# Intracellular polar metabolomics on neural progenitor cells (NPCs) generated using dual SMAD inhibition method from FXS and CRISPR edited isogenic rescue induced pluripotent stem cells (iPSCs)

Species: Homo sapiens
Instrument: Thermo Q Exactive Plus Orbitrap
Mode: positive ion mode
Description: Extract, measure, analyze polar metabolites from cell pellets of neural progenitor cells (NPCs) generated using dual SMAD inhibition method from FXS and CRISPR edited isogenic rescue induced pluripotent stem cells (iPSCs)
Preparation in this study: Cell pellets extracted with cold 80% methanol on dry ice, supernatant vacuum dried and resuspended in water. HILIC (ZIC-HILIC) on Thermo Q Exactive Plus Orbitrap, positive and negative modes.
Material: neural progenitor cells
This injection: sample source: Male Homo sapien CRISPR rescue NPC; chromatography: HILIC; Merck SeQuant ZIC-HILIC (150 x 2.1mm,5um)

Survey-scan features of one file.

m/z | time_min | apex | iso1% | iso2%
71.061 | 8.70 | 9.1e4 | - | -
150.077 | 8.72 | 1.9e5 | - | -
123.092 | 8.72 | 1.8e5 | - | -
248.233 | 8.72 | 1.0e5 | - | -
353.095 | 8.74 | 2.0e5 | - | -
381.102 | 8.74 | 1.6e5 | - | -
222.181 | 8.74 | 1.4e5 | - | -
159.076 | 8.74 | 1.4e5 | - | -
140.070 | 8.74 | 1.3e5 | - | -
176.103 | 8.74 | 1.1e5 | - | -
582.210 | 8.77 | 3.3e5 | - | -
307.575 | 8.77 | 2.3e5 | - | -
505.083 | 8.77 | 2.2e5 | - | -
204.179 | 8.77 | 1.3e5 | - | -
386.112 | 8.77 | 1.1e5 | - | -
390.124 | 8.77 | 1.1e5 | - | -
214.155 | 8.77 | 9.4e4 | - | -
180.158 | 8.77 | 9.1e4 | - | -
196.144 | 8.79 | 1.5e5 | - | -
473.138 | 8.79 | 1.1e5 | - | -
71.072 | 8.79 | 7.2e4 | - | -
572.186 | 8.82 | 2.4e5 | - | -
140.011 | 8.82 | 2.0e5 | - | -
326.573 | 8.82 | 1.6e5 | - | -
210.112 | 8.82 | 1.3e5 | - | -
91.054 | 8.82 | 1.2e5 | - | -
91.784 | 8.82 | 9.3e4 | - | -
185.293 | 8.82 | 8.1e4 | - | -
550.205 | 8.84 | 4.4e5 | - | -
487.072 | 8.84 | 3.4e5 | - | -
74.024 | 8.84 | 1.9e5 | - | -
166.026 | 8.84 | 1.7e5 | - | -
286.591 | 8.84 | 1.5e5 | - | -
184.047 | 8.86 | 4.5e5 | - | -
449.087 | 8.86 | 4.5e5 | - | -
184.094 | 8.86 | 3.9e5 | - | -
294.579 | 8.86 | 3.2e5 | - | -
396.164 | 8.86 | 2.5e5 | - | -
578.226 | 8.86 | 2.2e5 | - | -
124.041 | 8.86 | 1.4e5 | - | -
154.097 | 8.86 | 1.1e5 | - | -
545.076 | 8.86 | 7.3e4 | - | -
184.100 | 8.89 | 2.8e5 | - | -
116.034 | 8.89 | 2.0e5 | - | -
120.081 | 8.91 | 9.2e4 | - | -
355.057 | 8.91 | 8.3e4 | - | -
198.088 | 8.91 | 6.9e4 | - | -
417.142 | 8.93 | 1.7e5 | - | -
265.079 | 8.93 | 1.6e5 | - | -
180.138 | 8.93 | 1.1e5 | - | -
248.233 | 8.93 | 9.1e4 | - | -
184.057 | 8.96 | 2.1e5 | - | -
71.073 | 8.96 | 1.7e5 | - | -
140.070 | 8.96 | 1.5e5 | - | -
129.139 | 8.96 | 1.2e5 | - | -
333.168 | 8.96 | 1.1e5 | - | -
292.186 | 8.96 | 6.6e4 | - | -
278.247 | 8.96 | 5.9e4 | - | -
176.139 | 8.96 | 5.1e4 | - | -
231.181 | 8.98 | 1.1e5 | - | -
118.134 | 8.98 | 9.8e4 | - | -
358.218 | 8.98 | 9.8e4 | - | -
114.128 | 8.98 | 6.8e4 | - | -
184.144 | 8.98 | 6.2e4 | - | -
91.054 | 9.00 | 9.9e4 | - | -
188.139 | 9.00 | 6.7e4 | - | -
208.108 | 9.03 | 7.0e4 | - | -
281.057 | 9.03 | 7.0e4 | - | -
127.050 | 9.03 | 6.1e4 | - | -
221.017 | 9.03 | 5.2e4 | - | -
428.036 | 9.05 | 3.8e5 | 19 | -
308.064 | 9.05 | 9.6e4 | - | -
71.061 | 9.05 | 7.1e4 | - | -
154.050 | 9.05 | 4.9e4 | - | -
431.072 | 9.08 | 1.3e5 | - | -
791.154 | 9.08 | 1.0e5 | - | -
105.106 | 9.08 | 9.8e4 | - | -
282.118 | 9.08 | 8.7e4 | - | -
255.155 | 9.08 | 6.6e4 | - | -
148.080 | 9.08 | 5.9e4 | - | -
112.051 | 9.10 | 4.1e5 | - | -
405.009 | 9.10 | 3.3e5 | - | -
245.113 | 9.10 | 2.8e5 | - | -
290.020 | 9.10 | 1.0e5 | - | -
251.054 | 9.10 | 7.1e4 | - | -
148.087 | 9.10 | 7.0e4 | - | -
220.133 | 9.10 | 6.5e4 | - | -
178.127 | 9.10 | 4.5e4 | - | -
227.125 | 9.12 | 1.4e5 | - | -
140.070 | 9.12 | 1.1e5 | - | -
168.113 | 9.12 | 1.1e5 | - | -
216.014 | 9.12 | 1.1e5 | - | -
236.139 | 9.12 | 1.0e5 | - | -
115.063 | 9.12 | 9.5e4 | - | -
652.052 | 9.12 | 7.6e4 | - | -
813.133 | 9.12 | 6.9e4 | - | -
146.137 | 9.12 | 4.8e4 | - | -
168.065 | 9.15 | 2.6e5 | - | -
422.035 | 9.15 | 1.1e5 | - | -
147.092 | 9.15 | 6.5e4 | - | -
630.071 | 9.17 | 2.3e5 | - | -
120.102 | 9.17 | 2.0e5 | - | -
324.058 | 9.17 | 1.7e5 | - | -
615.154 | 9.17 | 1.0e5 | - | -
124.044 | 9.17 | 7.9e4 | - | -
276.119 | 9.17 | 6.1e4 | - | -
145.170 | 9.17 | 4.8e4 | - | -
167.081 | 9.20 | 3.2e5 | - | -
212.212 | 9.20 | 1.1e5 | - | -
250.176 | 9.20 | 9.3e4 | - | -
262.103 | 9.20 | 7.0e4 | - | -
208.133 | 9.20 | 6.7e4 | - | -
142.123 | 9.20 | 5.2e4 | - | -
365.105 | 9.22 | 1.2e5 | - | -
163.133 | 9.22 | 5.0e4 | - | -
129.055 | 9.22 | 5.0e4 | - | -
183.080 | 9.24 | 1.3e5 | - | -
339.373 | 9.24 | 6.0e4 | - | -
388.341 | 9.24 | 4.1e4 | - | -
252.191 | 9.27 | 7.8e4 | - | -
131.081 | 9.27 | 7.5e4 | - | -
128.090 | 9.27 | 7.3e4 | - | -
73.085 | 9.27 | 7.2e4 | - | -
130.106 | 9.27 | 7.0e4 | - | -
128.954 | 9.27 | 6.7e4 | - | -
232.040 | 9.27 | 5.9e4 | - | -
254.149 | 9.27 | 5.7e4 | - | -
163.144 | 9.27 | 5.6e4 | - | -
237.196 | 9.27 | 4.5e4 | - | -
256.983 | 9.27 | 4.5e4 | - | -
172.112 | 9.27 | 4.3e4 | - | -
184.066 | 9.29 | 1.3e5 | - | -
190.992 | 9.29 | 1.0e5 | - | -
222.112 | 9.29 | 9.3e4 | - | -
219.105 | 9.29 | 6.9e4 | - | -
89.073 | 9.29 | 6.7e4 | - | -
203.223 | 9.29 | 5.2e4 | - | -
231.097 | 9.31 | 2.1e5 | - | -
106.099 | 9.31 | 1.1e5 | - | -
195.133 | 9.31 | 7.5e4 | - | -
120.081 | 9.31 | 7.2e4 | - | -
225.144 | 9.31 | 6.3e4 | - | -
209.149 | 9.34 | 1.9e5 | - | -
118.082 | 9.34 | 1.3e5 | - | -
222.123 | 9.34 | 8.5e4 | - | -
200.139 | 9.34 | 8.0e4 | - | -
117.139 | 9.34 | 5.6e4 | - | -
224.139 | 9.34 | 5.2e4 | - | -
177.095 | 9.34 | 4.5e4 | - | -
100.087 | 9.34 | 3.9e4 | - | -
185.990 | 9.36 | 1.1e5 | - | -
385.058 | 9.36 | 9.9e4 | - | -
137.107 | 9.36 | 6.6e4 | - | -
213.171 | 9.36 | 5.3e4 | - | -
241.985 | 9.39 | 2.0e5 | - | -
220.999 | 9.39 | 1.2e5 | - | -
142.105 | 9.39 | 8.6e4 | - | -
215.677 | 9.39 | 8.6e4 | - | -
218.150 | 9.39 | 6.5e4 | - | -
273.253 | 9.39 | 5.5e4 | - | -
313.175 | 9.39 | 4.9e4 | - | -
364.994 | 9.41 | 1.9e5 | - | -
221.186 | 9.41 | 1.6e5 | - | -
205.022 | 9.41 | 1.4e5 | - | -
268.186 | 9.41 | 1.1e5 | - | -
339.949 | 9.41 | 6.8e4 | - | -
248.196 | 9.41 | 6.4e4 | - | -
182.084 | 9.41 | 5.1e4 | - | -
246.049 | 9.41 | 4.7e4 | - | -
97.040 | 9.41 | 4.1e4 | - | -
305.027 | 9.43 | 2.0e5 | - | -
424.064 | 9.43 | 1.3e5 | - | -
120.966 | 9.43 | 1.0e5 | - | -
325.092 | 9.43 | 8.3e4 | - | -
72.045 | 9.43 | 6.5e4 | - | -
252.048 | 9.43 | 5.8e4 | - | -
202.155 | 9.43 | 4.9e4 | - | -
320.992 | 9.43 | 4.4e4 | - | -
466.020 | 9.46 | 1.9e5 | - | -
168.102 | 9.46 | 5.7e4 | - | -
129.055 | 9.46 | 5.3e4 | - | -
148.116 | 9.46 | 5.2e4 | - | -
167.093 | 9.46 | 5.0e4 | - | -
332.331 | 9.48 | 8.8e4 | - | -
75.056 | 9.48 | 5.6e4 | - | -
192.138 | 9.48 | 4.8e4 | - | -
87.044 | 9.51 | 5.7e4 | - | -
183.077 | 9.51 | 5.3e4 | - | -
422.978 | 9.53 | 1.8e5 | - | -
321.952 | 9.53 | 7.3e4 | - | -
145.049 | 9.53 | 5.4e4 | - | -
166.064 | 9.53 | 5.1e4 | - | -
278.247 | 9.53 | 5.0e4 | - | -
96.064 | 9.53 | 4.5e4 | - | -
215.139 | 9.53 | 4.2e4 | - | -
206.066 | 9.53 | 4.1e4 | - | -
299.970 | 9.55 | 2.5e5 | - | -
134.045 | 9.55 | 5.3e4 | - | -
259.190 | 9.55 | 5.3e4 | - | -
215.175 | 9.58 | 3.0e5 | - | -
91.054 | 9.58 | 1.2e5 | - | -
277.061 | 9.58 | 9.7e4 | - | -
301.131 | 9.58 | 8.3e4 | - | -
401.918 | 9.58 | 8.2e4 | - | -
130.098 | 9.58 | 4.4e4 | - | -
118.073 | 9.58 | 3.8e4 | - | -
204.123 | 9.60 | 1.6e5 | - | -
184.082 | 9.60 | 1.2e5 | - | -
335.073 | 9.60 | 9.4e4 | - | -
228.134 | 9.60 | 6.4e4 | - | -
502.944 | 9.60 | 5.9e4 | - | -
253.147 | 9.60 | 5.0e4 | - | -
117.066 | 9.60 | 4.6e4 | - | -
379.936 | 9.63 | 2.1e5 | - | -
459.902 | 9.63 | 1.3e5 | - | -
118.091 | 9.63 | 1.3e5 | - | -
439.902 | 9.63 | 8.7e4 | - | -
136.076 | 9.63 | 6.7e4 | - | -
258.110 | 9.63 | 6.3e4 | - | -
87.056 | 9.63 | 5.0e4 | - | -
219.105 | 9.63 | 4.9e4 | - | -
177.095 | 9.63 | 4.6e4 | - | -
461.884 | 9.63 | 4.4e4 | - | -
148.080 | 9.63 | 4.3e4 | - | -
103.087 | 9.63 | 4.2e4 | - | -
136.067 | 9.65 | 7.9e4 | - | -
112.039 | 9.65 | 6.2e4 | - | -
263.081 | 9.65 | 5.0e4 | - | -
126.066 | 9.65 | 4.9e4 | - | -
237.123 | 9.65 | 4.6e4 | - | -
365.206 | 9.65 | 4.5e4 | - | -
126.077 | 9.65 | 4.2e4 | - | -
203.102 | 9.65 | 3.5e4 | - | -
416.860 | 9.67 | 1.0e5 | - | -
348.070 | 9.67 | 6.9e4 | - | -
160.043 | 9.67 | 6.5e4 | - | -
207.113 | 9.67 | 5.6e4 | - | -
300.983 | 9.67 | 5.2e4 | - | -
175.108 | 9.67 | 4.8e4 | - | -
192.098 | 9.67 | 4.7e4 | - | -
230.150 | 9.70 | 4.2e5 | - | -
127.058 | 9.70 | 2.0e5 | - | -
150.077 | 9.70 | 1.6e5 | - | -
336.894 | 9.70 | 1.4e5 | - | -
118.082 | 9.70 | 1.3e5 | - | -
218.129 | 9.70 | 1.3e5 | - | -
319.072 | 9.70 | 9.2e4 | - | -
213.142 | 9.70 | 8.4e4 | - | -
414.884 | 9.70 | 5.8e4 | - | -
519.869 | 9.70 | 5.5e4 | - | -
184.097 | 9.70 | 5.0e4 | - | -
205.097 | 9.70 | 4.8e4 | - | -
209.128 | 9.70 | 4.7e4 | - | -
359.936 | 9.70 | 4.0e4 | - | -
396.860 | 9.72 | 8.5e4 | - | -
358.875 | 9.72 | 5.2e4 | - | -
134.045 | 9.72 | 4.3e4 | - | -
154.086 | 9.75 | 2.5e5 | - | -
150.055 | 9.75 | 5.4e4 | - | -
240.142 | 9.75 | 5.2e4 | - | -
118.092 | 9.75 | 4.9e4 | - | -
324.059 | 9.77 | 4.2e5 | - | -
447.067 | 9.77 | 4.1e5 | 14 | -
91.054 | 9.77 | 8.2e4 | - | -
163.133 | 9.77 | 5.9e4 | - | -
268.115 | 9.77 | 5.8e4 | - | -
232.082 | 9.77 | 4.4e4 | - | -
142.123 | 9.77 | 4.1e4 | - | -
221.092 | 9.79 | 5.0e4 | - | -
215.157 | 9.79 | 4.6e4 | - | -
89.060 | 9.79 | 3.9e4 | - | -
122.077 | 9.79 | 3.9e4 | - | -
203.006 | 9.82 | 2.1e5 | - | -
129.055 | 9.82 | 5.4e4 | - | -
100.051 | 9.82 | 4.9e4 | - | -
115.050 | 9.82 | 3.8e4 | - | -
182.084 | 9.82 | 3.8e4 | - | -
106.112 | 9.84 | 7.0e4 | - | -
418.842 | 9.84 | 5.4e4 | - | -
137.071 | 9.86 | 1.6e5 | - | -
223.107 | 9.86 | 7.3e4 | - | -
347.149 | 9.86 | 4.9e4 | - | -
168.138 | 9.86 | 4.9e4 | - | -
156.991 | 9.86 | 4.6e4 | - | -
219.113 | 9.86 | 4.4e4 | - | -
231.134 | 9.89 | 2.8e5 | - | -
118.082 | 9.89 | 1.3e5 | - | -
136.056 | 9.89 | 8.4e4 | - | -
190.134 | 9.89 | 5.6e4 | - | -
164.070 | 9.89 | 5.4e4 | - | -
383.217 | 9.89 | 5.1e4 | - | -
104.096 | 9.89 | 5.1e4 | - | -
275.934 | 9.89 | 4.8e4 | - | -
237.196 | 9.89 | 4.6e4 | - | -
104.112 | 9.91 | 6.9e4 | - | -
230.102 | 9.91 | 5.7e4 | - | -
203.102 | 9.91 | 5.3e4 | - | -
148.108 | 9.91 | 4.7e4 | - | -
142.948 | 9.91 | 3.9e4 | - | -
584.088 | 9.94 | 3.1e5 | 22 | -
104.111 | 9.94 | 1.8e5 | - | -
97.029 | 9.94 | 1.8e5 | - | -
184.082 | 9.94 | 5.6e4 | - | -
627.948 | 9.94 | 5.4e4 | - | -
225.123 | 9.94 | 5.1e4 | - | -
158.117 | 9.94 | 4.8e4 | - | -
196.107 | 9.94 | 4.7e4 | - | -
296.045 | 9.94 | 4.1e4 | - | -
422.035 | 9.96 | 3.8e5 | - | -
206.102 | 9.96 | 6.0e4 | - | -
163.098 | 9.96 | 5.3e4 | - | -
178.097 | 9.96 | 4.9e4 | - | -
132.089 | 9.96 | 4.6e4 | - | -
145.069 | 9.96 | 3.7e4 | - | -
529.971 | 9.98 | 2.8e5 | 27 | -
570.998 | 9.98 | 8.7e4 | - | -
214.126 | 9.98 | 8.1e4 | - | -
161.071 | 9.98 | 5.3e4 | - | -
156.138 | 9.98 | 5.2e4 | - | -
589.043 | 9.98 | 5.2e4 | - | -
266.123 | 9.98 | 5.2e4 | - | -
231.153 | 9.98 | 4.7e4 | - | -
420.106 | 10.01 | 2.2e5 | - | -
139.098 | 10.01 | 6.8e4 | - | -
136.067 | 10.01 | 6.6e4 | - | -
205.154 | 10.01 | 6.1e4 | - | -
278.247 | 10.01 | 4.9e4 | - | -
96.064 | 10.01 | 3.6e4 | - | -
398.068 | 10.03 | 2.5e5 | - | -
219.043 | 10.03 | 2.0e5 | - | -
291.064 | 10.03 | 1.6e5 | - | -
134.027 | 10.03 | 8.7e4 | - | -
212.104 | 10.03 | 7.2e4 | - | -
731.184 | 10.03 | 6.9e4 | - | -
221.092 | 10.03 | 5.6e4 | - | -
87.044 | 10.03 | 5.4e4 | - | -
220.133 | 10.03 | 5.2e4 | - | -
158.129 | 10.03 | 5.1e4 | - | -
253.147 | 10.03 | 4.4e4 | - | -
161.128 | 10.03 | 3.7e4 | - | -
291.129 | 10.06 | 2.8e5 | - | -
248.076 | 10.06 | 2.6e5 | - | -
144.048 | 10.06 | 2.4e5 | - | -
577.184 | 10.06 | 1.4e5 | - | -
268.119 | 10.06 | 9.8e4 | - | -
91.523 | 10.06 | 9.6e4 | - | -
538.083 | 10.06 | 8.3e4 | - | -
120.081 | 10.06 | 6.4e4 | - | -
210.133 | 10.06 | 6.2e4 | - | -
191.066 | 10.06 | 5.4e4 | - | -
150.091 | 10.06 | 5.2e4 | - | -
116.017 | 10.06 | 5.0e4 | - | -
91.054 | 10.08 | 9.0e4 | - | -
706.224 | 10.10 | 1.4e5 | - | -
152.090 | 10.10 | 5.0e4 | - | -
156.102 | 10.10 | 4.9e4 | - | -
303.064 | 10.13 | 3.0e5 | - | -
706.081 | 10.13 | 1.0e5 | - | -
303.137 | 10.13 | 7.1e4 | - | -
705.938 | 10.13 | 7.1e4 | - | -
134.045 | 10.13 | 6.3e4 | - | -
174.102 | 10.15 | 1.9e5 | - | -
154.050 | 10.15 | 6.1e4 | - | -
87.056 | 10.15 | 5.5e4 | - | -
119.035 | 10.15 | 4.5e4 | - | -
618.072 | 10.18 | 1.4e5 | - | -
617.947 | 10.18 | 1.2e5 | - | -
618.197 | 10.18 | 1.2e5 | - | -
618.323 | 10.18 | 8.5e4 | - | -
706.511 | 10.18 | 8.3e4 | - | -
98.984 | 10.18 | 6.1e4 | - | -
148.087 | 10.18 | 4.9e4 | - | -
124.044 | 10.18 | 4.6e4 | - | -
218.081 | 10.18 | 3.8e4 | - | -
136.039 | 10.20 | 7.1e4 | - | -
259.956 | 10.20 | 4.8e4 | - | -
137.071 | 10.22 | 1.5e5 | - | -
245.076 | 10.22 | 6.5e4 | - | -
142.106 | 10.22 | 5.6e4 | - | -
111.064 | 10.22 | 5.4e4 | - | -
158.045 | 10.25 | 2.5e5 | - | -
343.053 | 10.25 | 1.7e5 | - | -
269.076 | 10.25 | 1.7e5 | - | -
263.087 | 10.25 | 1.4e5 | - | -
241.081 | 10.25 | 1.3e5 | - | -
91.055 | 10.25 | 1.2e5 | - | -
88.040 | 10.25 | 1.0e5 | - | -
141.121 | 10.25 | 6.6e4 | - | -
219.105 | 10.25 | 5.1e4 | - | -
180.121 | 10.25 | 4.5e4 | - | -
287.087 | 10.27 | 3.9e5 | 14 | -
102.055 | 10.27 | 3.6e5 | - | -
706.367 | 10.27 | 7.9e4 | - | -
631.169 | 10.27 | 7.8e4 | - | -
206.081 | 10.27 | 5.8e4 | - | -
232.082 | 10.27 | 5.7e4 | - | -
122.060 | 10.27 | 5.4e4 | - | -
277.103 | 10.29 | 8.5e4 | - | -
227.102 | 10.29 | 6.3e4 | - | -
195.076 | 10.29 | 5.9e4 | - | -
